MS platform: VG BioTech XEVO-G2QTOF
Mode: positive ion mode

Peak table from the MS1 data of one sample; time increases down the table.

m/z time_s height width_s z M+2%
540.119 126 3.0e2 3 - -
171.990 126 1.5e2 3 - -
180.086 127 3.3e2 2 - -
251.144 127 1.9e2 2 - -
539.124 127 3.8e2 1 - -
113.964 127 1.7e2 3 - -
605.216 128 1.6e2 3 - -
169.977 128 2.7e2 2 - -
300.138 129 2.8e2 4 - -
110.019 129 2.3e2 8 - -
345.148 129 1.7e2 2 - -
150.072 129 3.2e2 2 - -
307.085 129 2.7e2 5 - -
300.151 129 2.3e2 2 - -
182.987 129 1.8e2 2 - -
89.505 129 1.2e2 4 - -
202.955 129 3.0e2 2 - -
111.020 129 2.9e2 1 - -
345.140 129 2.8e2 3 - -
138.090 129 1.7e2 1 - -
182.980 129 1.6e2 4 - -
125.107 129 2.0e2 3 - -
131.072 129 1.5e2 3 - -
540.129 129 1.4e2 1 - -
155.035 129 1.2e2 3 - -
148.061 129 2.2e2 2 - -
114.972 129 1.5e2 3 - -
171.994 131 2.1e2 3 - -
413.196 131 1.3e2 3 - -
184.986 131 1.2e2 3 - -
328.194 131 2.8e2 3 - -
353.083 131 1.2e2 4 - -
169.973 132 2.3e2 3 - -
130.050 132 2.0e2 7 - -
154.990 132 1.2e2 8 - -
147.072 132 1.8e2 3 - -
199.986 132 1.6e2 3 - -
181.045 132 1.6e2 2 - -
373.113 132 1.3e2 3 - -
342.190 132 1.2e2 3 - -
